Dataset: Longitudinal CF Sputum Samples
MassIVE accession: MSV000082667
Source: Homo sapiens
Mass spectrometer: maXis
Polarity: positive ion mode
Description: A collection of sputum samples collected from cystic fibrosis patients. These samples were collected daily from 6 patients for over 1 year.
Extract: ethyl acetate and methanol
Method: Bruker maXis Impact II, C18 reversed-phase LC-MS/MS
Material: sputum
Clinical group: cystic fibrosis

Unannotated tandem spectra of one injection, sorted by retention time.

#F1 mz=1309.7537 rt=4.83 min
peakList <- data.frame(x = c(1309.763, 739.428, 1160.562, 705.290, 818.382, 542.231, 869.509, 819.382, 1161.553, 705.325),
  y = c(999, 369, 170, 122, 120, 116, 112, 102, 102, 100))

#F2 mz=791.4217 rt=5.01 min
peakList <- data.frame(x = c(791.429, 129.101, 229.148, 677.868, 120.085, 141.103, 782.673, 742.360, 498.315, 761.667),
  y = c(999, 194, 141, 138, 132, 117, 117, 112, 111, 110))

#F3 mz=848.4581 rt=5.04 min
peakList <- data.frame(x = c(808.003, 848.453, 808.996, 312.151, 443.248, 779.352, 844.230, 357.226, 596.270, 844.978),
  y = c(999, 181, 169, 133, 126, 118, 112, 98, 92, 92))

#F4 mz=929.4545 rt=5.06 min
peakList <- data.frame(x = c(929.460, 927.498, 927.693, 920.439, 281.155, 700.152, 702.330, 389.245, 927.440, 863.892),
  y = c(999, 454, 334, 225, 178, 177, 171, 167, 158, 141))

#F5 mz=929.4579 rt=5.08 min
peakList <- data.frame(x = c(929.456, 927.491, 564.320, 926.493, 927.688, 926.980, 927.134, 677.402, 919.465, 925.470),
  y = c(999, 307, 158, 145, 99, 85, 82, 75, 70, 69))

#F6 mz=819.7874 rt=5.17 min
peakList <- data.frame(x = c(557.318, 628.351, 756.409, 558.321, 752.433, 203.066, 399.182, 752.764, 794.446, 794.930),
  y = c(999, 637, 584, 538, 461, 437, 429, 402, 366, 330))

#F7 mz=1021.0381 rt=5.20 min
peakList <- data.frame(x = c(1021.044, 982.620, 1017.031, 381.187, 1018.241, 289.156, 933.927, 181.112, 830.936, 661.768),
  y = c(999, 132, 108, 103, 97, 90, 89, 85, 84, 82))

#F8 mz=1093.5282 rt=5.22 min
peakList <- data.frame(x = c(1093.524, 1089.288, 1031.137, 364.199, 1078.567, 861.894, 922.695, 1014.538, 1074.597, 860.896),
  y = c(999, 64, 58, 56, 56, 55, 53, 52, 50, 50))

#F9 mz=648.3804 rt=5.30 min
peakList <- data.frame(x = c(229.153, 217.135, 230.156, 287.170, 315.162, 570.351, 641.368, 457.278, 470.281, 357.176),
  y = c(999, 283, 277, 229, 211, 162, 152, 140, 140, 127))

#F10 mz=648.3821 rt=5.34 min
peakList <- data.frame(x = c(229.152, 357.177, 598.357, 315.162, 202.081, 120.080, 230.156, 442.263, 470.260, 270.147),
  y = c(999, 192, 128, 112, 107, 105, 104, 104, 91, 90))

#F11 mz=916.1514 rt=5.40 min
peakList <- data.frame(x = c(253.118, 778.425, 868.959, 777.915, 869.461, 786.925, 848.399, 778.355, 777.367, 366.200),
  y = c(999, 566, 435, 415, 340, 243, 219, 210, 207, 204))

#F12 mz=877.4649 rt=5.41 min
peakList <- data.frame(x = c(778.420, 295.165, 777.918, 382.196, 778.927, 793.444, 777.355, 495.278, 721.382, 787.424),
  y = c(999, 867, 759, 627, 431, 425, 419, 395, 371, 366))
